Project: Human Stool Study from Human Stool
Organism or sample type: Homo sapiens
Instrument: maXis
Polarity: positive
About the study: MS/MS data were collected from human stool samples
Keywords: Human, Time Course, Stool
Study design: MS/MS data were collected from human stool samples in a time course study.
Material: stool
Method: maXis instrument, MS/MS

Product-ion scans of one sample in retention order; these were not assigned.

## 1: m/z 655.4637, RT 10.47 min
253.0750 <3> / 271.0822 <3> / 299.1159 <5> / 324.2596 <5> / 325.2117 <3> / 327.2293 <100> / 328.2323 <18> / 329.2368 <4> / 335.1818 <3> / 336.1746 <13> / 337.1818 <14> / 338.1880 <6> / 339.1813 <5> / 351.2509 <43> / 352.2532 <34> / 353.1823 <3> / 353.2564 <8> / 354.1920 <3> / 355.1918 <25> / 356.1979 <3> / 357.1931 <4>

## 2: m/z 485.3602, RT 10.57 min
135.0849 <10> / 145.0653 <11> / 158.9575 <13> / 163.1449 <11> / 167.1425 <12> / 177.0003 <11> / 187.1459 <11> / 190.1381 <11> / 194.9372 <10> / 201.0456 <10> / 243.8875 <11> / 253.2006 <11> / 296.2930 <11> / 309.1299 <11> / 314.7294 <11> / 321.2140 <12> / 321.2766 <100> / 321.3351 <12> / 322.2105 <15> / 322.2839 <19> / 327.2292 <11> / 331.2539 <11> / 334.7688 <12> / 339.2210 <29> / 340.2354 <11> / 342.2550 <11> / 345.2032 <12> / 348.2753 <11> / 351.3201 <12> / 356.2028 <13> / 359.2479 <11> / 363.2224 <13> / 380.2180 <20> / 419.1795 <11> / 445.2910 <12> / 485.3632 <97>

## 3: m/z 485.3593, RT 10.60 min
97.9885 <8> / 114.0880 <8> / 128.9755 <11> / 130.0636 <8> / 157.1083 <8> / 161.0115 <9> / 161.9638 <8> / 163.1143 <8> / 169.0159 <8> / 183.0434 <8> / 183.0622 <8> / 199.1363 <8> / 213.2662 <9> / 215.0581 <8> / 222.0992 <8> / 263.1973 <8> / 266.9481 <8> / 269.2035 <9> / 294.2401 <8> / 315.6962 <9> / 320.7633 <9> / 321.2154 <8> / 321.2743 <42> / 322.2108 <8> / 340.2220 <9> / 343.2594 <9> / 347.2668 <8> / 357.2278 <11> / 375.2458 <8> / 376.7644 <8> / 406.1812 <8> / 412.3293 <9> / 469.3433 <10> / 474.9192 <8> / 483.1504 <8> / 485.3578 <100>

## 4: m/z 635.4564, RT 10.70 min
155.1091 <3> / 175.1487 <3> / 253.2617 <4> / 281.2413 <3> / 282.0900 <3> / 299.2599 <8> / 321.2390 <100> / 321.2903 <4> / 322.2443 <22> / 323.2932 <6> / 327.2277 <7> / 328.2347 <6> / 335.1252 <5> / 335.2195 <3> / 335.2513 <3> / 337.1175 <5> / 337.2082 <59> / 337.2686 <6> / 338.2131 <10> / 339.2174 <6> / 343.2160 <3> / 355.2154 <91> / 356.2168 <24> / 357.2243 <4> / 373.2252 <43> / 374.2260 <8> / 633.4368 <4> / 635.4561 <28>

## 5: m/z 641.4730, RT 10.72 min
109.0996 <6> / 141.1284 <4> / 253.2552 <4> / 281.2495 <9> / 299.2573 <13> / 305.2843 <4> / 321.2404 <14> / 341.2050 <4> / 343.2220 <100> / 344.2231 <19> / 355.2154 <6> / 373.2268 <4>

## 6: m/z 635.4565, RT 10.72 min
263.2307 <3> / 281.2518 <3> / 293.2017 <5> / 299.2576 <11> / 318.2480 <3> / 321.2386 <70> / 322.2418 <17> / 327.2247 <7> / 335.1257 <7> / 335.2193 <4> / 335.2511 <5> / 336.1218 <4> / 336.1983 <3> / 337.2053 <50> / 337.2662 <8> / 338.2090 <12> / 339.1607 <3> / 339.1975 <5> / 339.2462 <4> / 341.2079 <4> / 355.2148 <100> / 356.1497 <3> / 356.2216 <31> / 357.2184 <5> / 371.1803 <3> / 373.2254 <51> / 374.2277 <11> / 635.4540 <26>

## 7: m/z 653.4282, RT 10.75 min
170.9974 <9> / 173.0103 <9> / 199.0026 <7> / 203.0191 <8> / 215.0566 <29> / 217.0554 <12> / 257.0686 <9> / 271.0836 <33> / 273.0781 <16> / 289.0941 <13> / 296.1439 <7> / 299.1109 <21> / 321.2401 <75> / 322.2432 <23> / 327.2256 <9> / 332.1414 <11> / 334.1592 <11> / 350.1495 <13> / 351.1609 <11> / 352.1697 <19> / 353.1774 <44> / 354.1790 <11> / 355.1797 <35> / 356.1821 <10> / 357.1712 <7> / 357.2023 <7> / 370.1923 <20> / 371.1890 <100> / 372.1917 <31> / 373.1896 <61> / 374.1912 <24> / 375.1824 <25> / 376.1867 <11> / 391.1982 <13> / 651.4152 <11> / 653.4273 <22>

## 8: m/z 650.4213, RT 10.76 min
212.0479 <6> / 215.0570 <13> / 257.0722 <5> / 271.0839 <12> / 282.0916 <5> / 289.0944 <5> / 295.1012 <5> / 296.1061 <5> / 299.1143 <7> / 304.2618 <6> / 321.2392 <86> / 322.2415 <18> / 332.1464 <5> / 333.1440 <5> / 334.1598 <13> / 349.2370 <7> / 350.1532 <17> / 350.2650 <11> / 351.2487 <15> / 352.1721 <24> / 352.2578 <5> / 353.1764 <32> / 353.2585 <5> / 354.1850 <10> / 355.1794 <24> / 355.2124 <5> / 356.1788 <5> / 369.1894 <9> / 370.1930 <17> / 371.1883 <100> / 372.1901 <21> / 373.1874 <25> / 388.1985 <5> / 391.1942 <8> / 494.2715 <6> / 650.4232 <7>

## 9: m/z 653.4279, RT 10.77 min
158.9939 <8> / 170.9963 <7> / 173.0075 <9> / 185.0098 <9> / 189.0048 <11> / 203.0203 <8> / 215.0585 <33> / 217.0524 <10> / 271.0816 <24> / 272.0883 <8> / 284.0943 <14> / 289.0960 <9> / 295.1046 <8> / 299.1094 <8> / 321.2396 <66> / 322.2422 <23> / 327.2308 <9> / 334.1539 <7> / 350.1602 <8> / 351.1578 <10> / 352.1693 <17> / 353.1747 <33> / 353.2647 <10> / 354.1808 <10> / 355.1781 <31> / 357.1725 <20> / 370.1901 <13> / 371.1884 <100> / 372.1914 <29> / 373.1872 <62> / 374.1917 <15> / 375.1823 <21> / 391.2002 <19> / 393.1991 <8> / 651.4302 <8> / 653.4296 <16>

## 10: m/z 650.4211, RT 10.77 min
215.0592 <22> / 256.1068 <7> / 271.0834 <27> / 272.0925 <8> / 273.0804 <9> / 282.0898 <9> / 284.0886 <9> / 296.1086 <10> / 297.0976 <7> / 299.1100 <9> / 321.2403 <100> / 322.2432 <22> / 323.2477 <8> / 334.1589 <14> / 343.2221 <8> / 349.2360 <7> / 350.1547 <25> / 350.2704 <13> / 351.1605 <7> / 351.2515 <16> / 352.1708 <28> / 352.2494 <7> / 353.1762 <40> / 353.2655 <7> / 354.1787 <9> / 355.1770 <17> / 369.1913 <8> / 370.1899 <19> / 371.1876 <91> / 372.1906 <28> / 373.1877 <34> / 374.1924 <7> / 389.1945 <7> / 391.1972 <12> / 494.2687 <8> / 650.4159 <13>

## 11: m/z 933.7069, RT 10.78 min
337.2048 <13> / 355.2148 <25> / 356.2199 <7> / 373.2279 <14> / 374.2281 <4> / 635.4545 <100> / 636.4598 <56> / 637.4596 <11> / 638.4570 <4>

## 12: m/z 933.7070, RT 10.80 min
337.2039 <16> / 355.2151 <24> / 356.2165 <7> / 373.2277 <12> / 635.4553 <100> / 635.5560 <3> / 636.4570 <44> / 637.4589 <7>

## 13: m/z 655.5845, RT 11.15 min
160.0418 <3> / 189.1595 <4> / 199.0353 <3> / 322.2415 <3> / 323.1635 <4> / 325.2135 <3> / 327.2271 <19> / 328.2314 <6> / 337.2308 <5> / 339.2859 <100> / 340.2891 <29> / 341.1864 <4> / 353.2659 <10> / 355.2187 <4> / 373.2614 <4> / 382.9667 <4> / 451.7180 <4>

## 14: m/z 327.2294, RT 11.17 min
95.0864 <8> / 97.0992 <7> / 106.0684 <9> / 107.0842 <9> / 118.9780 <8> / 132.9539 <8> / 132.9975 <7> / 139.1159 <8> / 149.0667 <9> / 153.1250 <7> / 156.8966 <11> / 160.0218 <8> / 160.9736 <9> / 163.1143 <9> / 163.1372 <11> / 174.9881 <13> / 177.0689 <8> / 187.1295 <8> / 187.1485 <14> / 189.1334 <7> / 217.0038 <7> / 232.8582 <7> / 239.1263 <7> / 241.1509 <8> / 243.1367 <8> / 249.1712 <10> / 259.0793 <8> / 267.1593 <9> / 277.1572 <7> / 294.0014 <9> / 299.7621 <8> / 301.2231 <12> / 315.0325 <8> / 318.9715 <8> / 325.2099 <25> / 327.2278 <100>

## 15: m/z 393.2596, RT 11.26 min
95.0837 <12> / 109.1023 <20> / 119.0843 <13> / 121.1058 <16> / 123.0803 <13> / 124.1256 <12> / 135.1357 <19> / 141.1324 <14> / 146.0963 <12> / 149.0206 <12> / 155.0670 <12> / 167.0011 <12> / 169.1012 <12> / 171.8992 <13> / 177.0928 <21> / 179.0317 <12> / 185.0177 <12> / 185.0623 <15> / 197.1395 <13> / 209.0894 <12> / 229.0792 <12> / 243.8657 <12> / 255.1209 <18> / 259.2042 <14> / 267.1583 <45> / 281.0260 <12> / 285.1719 <60> / 287.2008 <14> / 289.1343 <12> / 303.1844 <83> / 304.1891 <27> / 321.1974 <20> / 333.2501 <21> / 349.2343 <12> / 391.2541 <17> / 393.2607 <100>

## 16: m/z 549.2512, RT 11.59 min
161.1376 <7> / 200.0602 <7> / 251.2021 <8> / 252.0188 <7> / 289.1476 <7> / 310.8935 <7> / 341.1890 <8> / 367.2526 <9> / 393.2419 <7> / 398.1886 <7> / 421.2351 <7> / 423.2463 <10> / 423.2743 <13> / 433.2499 <7> / 435.2882 <7> / 442.2122 <7> / 456.1393 <7> / 465.2567 <9> / 476.2188 <8> / 478.2360 <10> / 490.2391 <8> / 493.2537 <14> / 494.2659 <10> / 495.2977 <7> / 505.2574 <14> / 521.2535 <24> / 521.3107 <10> / 522.2599 <14> / 523.2709 <11> / 524.2620 <9> / 529.4779 <8> / 530.4893 <10> / 531.2527 <9> / 546.4857 <20> / 547.4902 <11> / 549.2483 <100>

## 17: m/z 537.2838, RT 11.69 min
109.0223 <3> / 139.0736 <3> / 143.0848 <3> / 165.0897 <15> / 166.0922 <4> / 169.9706 <3> / 197.0743 <3> / 242.8670 <3> / 251.1971 <3> / 252.1892 <3> / 353.2224 <3> / 399.1808 <3> / 405.4643 <3> / 422.2488 <4> / 423.2439 <3> / 436.2441 <5> / 437.2725 <7> / 449.2267 <5> / 449.2621 <3> / 450.2419 <3> / 456.4450 <3> / 463.2446 <6> / 464.2626 <4> / 466.3014 <3> / 494.2600 <5> / 495.3464 <3> / 508.2520 <4> / 509.2904 <34> / 510.2939 <15> / 510.3944 <3> / 511.3152 <5> / 521.2505 <3> / 522.2675 <8> / 523.2597 <5> / 535.3693 <3> / 537.2842 <100>

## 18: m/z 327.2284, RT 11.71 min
95.0863 <13> / 105.0717 <10> / 111.8864 <14> / 120.0798 <10> / 124.0281 <10> / 131.0857 <10> / 133.0992 <11> / 155.1412 <12> / 156.1356 <10> / 164.1480 <12> / 165.1071 <13> / 171.0167 <11> / 172.9902 <11> / 174.9855 <10> / 177.1641 <11> / 177.9800 <11> / 179.1088 <10> / 190.0201 <11> / 194.8629 <10> / 201.1526 <10> / 204.0583 <10> / 209.0117 <10> / 210.8838 <12> / 215.8859 <23> / 230.8603 <10> / 230.8791 <10> / 231.0418 <11> / 235.9074 <10> / 241.0891 <10> / 247.8362 <12> / 251.9052 <10> / 292.1366 <9> / 316.2579 <11> / 323.2494 <11> / 325.2166 <10> / 327.2267 <100>

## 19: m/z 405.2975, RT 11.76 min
97.0991 <10> / 127.9750 <9> / 135.1170 <10> / 141.0163 <10> / 149.9391 <9> / 149.9658 <10> / 151.0752 <10> / 171.1128 <12> / 173.0020 <11> / 178.9890 <9> / 181.0211 <10> / 182.9868 <11> / 183.0782 <11> / 184.0747 <11> / 187.0016 <9> / 187.1674 <9> / 199.0184 <9> / 199.0969 <9> / 219.9800 <9> / 225.8562 <9> / 234.1307 <11> / 261.0987 <10> / 267.1265 <10> / 286.8233 <9> / 296.8676 <12> / 302.7946 <9> / 304.8110 <11> / 313.2650 <11> / 323.0848 <9> / 330.1436 <13> / 332.9922 <9> / 343.1560 <10> / 343.1818 <10> / 361.9425 <12> / 362.2338 <9> / 405.2985 <100>

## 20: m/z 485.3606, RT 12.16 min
109.1021 <7> / 113.0586 <5> / 118.9803 <4> / 120.0799 <5> / 149.1324 <4> / 177.1670 <4> / 181.0322 <4> / 186.9666 <5> / 187.1216 <4> / 198.9935 <4> / 203.0037 <4> / 206.1139 <4> / 207.1454 <5> / 208.9545 <4> / 215.1720 <4> / 237.0510 <5> / 249.8780 <4> / 254.0713 <5> / 262.9189 <5> / 288.8068 <4> / 300.9200 <5> / 306.2640 <6> / 311.0623 <4> / 321.1340 <5> / 335.8500 <4> / 352.2747 <5> / 394.2247 <5> / 418.7241 <4> / 425.2245 <4> / 428.3578 <5> / 430.1616 <5> / 450.0135 <5> / 464.1605 <4> / 483.3479 <4> / 483.4569 <4> / 485.3591 <100>

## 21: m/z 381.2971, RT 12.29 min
95.8632 <11> / 101.0681 <15> / 109.0638 <8> / 117.0668 <9> / 118.9671 <8> / 119.0863 <8> / 142.9731 <9> / 148.9671 <9> / 149.0337 <12> / 159.0450 <9> / 170.9933 <9> / 171.0375 <8> / 174.9951 <13> / 176.9763 <9> / 179.0582 <16> / 182.9922 <9> / 185.9945 <8> / 190.0200 <8> / 226.1461 <12> / 242.9878 <9> / 245.1896 <9> / 251.1517 <9> / 251.1895 <10> / 252.1165 <10> / 255.1619 <9> / 285.0890 <11> / 298.7888 <8> / 304.1312 <8> / 313.2109 <8> / 316.1835 <8> / 324.1182 <9> / 325.1676 <10> / 327.1420 <11> / 337.7098 <9> / 341.2146 <9> / 381.2961 <100>

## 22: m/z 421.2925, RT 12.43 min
116.9703 <9> / 121.1005 <9> / 137.0614 <9> / 138.0668 <9> / 148.1195 <10> / 149.0206 <10> / 158.9916 <10> / 160.1151 <11> / 173.0663 <10> / 177.0937 <18> / 177.1274 <10> / 185.0056 <13> / 189.0066 <16> / 195.1540 <10> / 203.1765 <10> / 217.1155 <10> / 254.1126 <10> / 257.2625 <10> / 295.0765 <10> / 295.1945 <15> / 313.2040 <11> / 314.2061 <9> / 315.2126 <10> / 318.1880 <9> / 331.2149 <13> / 336.1234 <10> / 361.3424 <9> / 373.1661 <9> / 374.2305 <9> / 375.2541 <13> / 379.2538 <11> / 382.3065 <9> / 400.3357 <18> / 401.3888 <9> / 403.8217 <9> / 421.2898 <100>

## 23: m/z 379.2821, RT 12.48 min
62.0874 <8> / 76.0485 <8> / 95.0844 <7> / 109.0951 <7> / 125.0194 <7> / 156.0638 <8> / 158.0092 <6> / 162.9800 <6> / 163.1551 <7> / 177.1300 <11> / 183.0409 <8> / 199.0356 <7> / 219.1234 <9> / 235.1329 <7> / 239.0475 <6> / 247.9242 <7> / 248.1120 <7> / 251.0482 <7> / 261.0896 <8> / 263.1105 <6> / 265.0907 <7> / 270.2289 <7> / 271.1053 <6> / 274.1609 <7> / 279.2914 <7> / 290.2917 <8> / 296.9436 <7> / 302.1314 <8> / 313.2010 <7> / 313.3206 <7> / 320.2726 <10> / 332.1950 <8> / 334.1946 <7> / 341.2446 <7> / 377.2376 <9> / 379.2783 <100>

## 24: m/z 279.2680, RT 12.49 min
119.0844 <6> / 121.0266 <16> / 121.0556 <6> / 133.1044 <8> / 133.9760 <7> / 134.1003 <10> / 135.1225 <6> / 141.0664 <6> / 141.1396 <6> / 147.0063 <7> / 147.1172 <6> / 149.0226 <100> / 149.0984 <7> / 150.0258 <20> / 151.0269 <6> / 161.1328 <8> / 162.1208 <7> / 167.0321 <7> / 178.1340 <8> / 181.1044 <6> / 185.8729 <6> / 189.8755 <7> / 191.1070 <6> / 200.9781 <8> / 201.0429 <7> / 204.0728 <7> / 210.1198 <6> / 220.1102 <7> / 220.8835 <6> / 221.1170 <6> / 221.1557 <6> / 231.1418 <6> / 238.1295 <6> / 260.2263 <6> / 277.1278 <8> / 279.2674 <6>

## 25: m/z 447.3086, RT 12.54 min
107.0905 <10> / 117.9655 <7> / 133.1021 <8> / 135.1335 <9> / 137.0558 <8> / 145.1013 <9> / 149.0947 <10> / 151.0728 <12> / 156.2003 <7> / 166.0931 <17> / 169.0316 <7> / 177.0918 <9> / 178.0863 <7> / 179.0957 <7> / 185.0121 <8> / 191.1043 <7> / 195.0039 <9> / 197.1248 <9> / 199.0299 <8> / 201.0570 <7> / 201.1274 <13> / 205.1215 <8> / 210.9158 <8> / 233.1133 <7> / 302.2178 <8> / 314.0916 <8> / 341.0757 <8> / 354.8611 <7> / 357.2354 <9> / 379.2781 <14> / 387.2899 <9> / 404.2650 <7> / 424.2413 <7> / 445.3409 <7> / 445.4173 <10> / 447.3072 <100>

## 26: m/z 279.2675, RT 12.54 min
74.0236 <7> / 91.0520 <6> / 93.0737 <10> / 117.9548 <7> / 121.0271 <8> / 122.0307 <9> / 129.0727 <12> / 133.1054 <8> / 135.1219 <6> / 144.0902 <8> / 147.1195 <7> / 149.0233 <100> / 149.0474 <8> / 150.0273 <34> / 151.0244 <7> / 159.1054 <6> / 161.0949 <7> / 163.0079 <8> / 165.1200 <9> / 170.0954 <7> / 171.1339 <8> / 174.9042 <8> / 177.9775 <8> / 184.9418 <7> / 189.0598 <9> / 189.8669 <7> / 192.9083 <6> / 193.1624 <6> / 212.1995 <9> / 221.0667 <8> / 232.1462 <8> / 233.9077 <11> / 238.2215 <6> / 240.2722 <6> / 251.1206 <7> / 277.2733 <6>

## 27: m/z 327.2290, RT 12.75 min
93.0716 <9> / 98.9590 <10> / 111.0825 <9> / 115.9811 <9> / 117.0152 <10> / 126.9788 <9> / 128.9594 <9> / 158.0139 <9> / 160.9812 <12> / 170.9933 <9> / 180.1824 <9> / 184.9956 <11> / 192.8707 <14> / 193.8693 <9> / 202.8702 <9> / 209.1323 <11> / 215.8879 <14> / 217.8820 <15> / 220.8700 <16> / 222.8667 <9> / 224.1627 <9> / 228.8895 <17> / 230.8716 <12> / 232.8945 <9> / 233.9001 <25> / 235.8945 <17> / 236.8884 <10> / 237.8947 <15> / 241.8675 <9> / 258.8841 <9> / 284.2996 <12> / 284.8242 <9> / 325.1175 <9> / 325.2010 <13> / 325.2302 <9> / 327.2306 <100>

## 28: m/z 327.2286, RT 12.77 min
70.0307 <9> / 107.0886 <9> / 109.1052 <9> / 115.9666 <10> / 117.9632 <8> / 132.9928 <8> / 140.8938 <10> / 150.1338 <8> / 153.1411 <9> / 165.1105 <8> / 173.0946 <9> / 173.1365 <9> / 189.9734 <8> / 190.8676 <9> / 194.8690 <10> / 197.0156 <8> / 199.0211 <8> / 210.8845 <23> / 210.9327 <10> / 212.8812 <13> / 213.1295 <9> / 214.1377 <10> / 215.1774 <8> / 215.8868 <12> / 230.8687 <10> / 233.8983 <19> / 237.9020 <8> / 238.8768 <15> / 245.8791 <12> / 249.0916 <13> / 261.8908 <12> / 271.0393 <8> / 279.9304 <9> / 284.2906 <13> / 325.2159 <12> / 327.2278 <100>

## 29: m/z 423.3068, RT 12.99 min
107.9765 <12> / 111.0195 <9> / 125.0189 <18> / 128.0019 <9> / 133.0982 <8> / 137.0578 <10> / 149.1417 <8> / 151.0021 <8> / 157.0109 <11> / 158.9964 <13> / 165.0849 <8> / 169.0234 <8> / 169.0498 <8> / 170.9944 <10> / 181.0576 <10> / 184.9819 <10> / 185.0081 <10> / 185.0792 <9> / 187.1428 <8> / 188.8052 <9> / 199.0339 <15> / 201.0243 <10> / 203.0286 <10> / 213.0714 <8> / 245.0462 <9> / 255.2062 <9> / 261.1821 <9> / 284.3005 <9> / 285.1207 <9> / 289.7899 <8> / 305.2586 <9> / 313.2775 <9> / 316.8177 <9> / 386.3463 <9> / 421.2187 <10> / 423.3048 <100>

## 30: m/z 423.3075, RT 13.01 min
68.8827 <9> / 107.0841 <8> / 139.0056 <12> / 140.0081 <8> / 156.9772 <8> / 157.0115 <12> / 157.0295 <15> / 158.9970 <8> / 165.1822 <11> / 166.9952 <9> / 167.9914 <10> / 169.0069 <13> / 171.0063 <10> / 173.1287 <8> / 174.9877 <21> / 177.0027 <8> / 184.9918 <8> / 189.1224 <9> / 193.0393 <8> / 196.0682 <16> / 203.0994 <9> / 228.0512 <8> / 250.0787 <10> / 260.1457 <10> / 302.7843 <10> / 317.7867 <10> / 331.1884 <8> / 337.0891 <9> / 341.1948 <11> / 363.2875 <8> / 385.1442 <10> / 385.3198 <8> / 387.1519 <8> / 389.3374 <8> / 419.1709 <8> / 423.3089 <100>
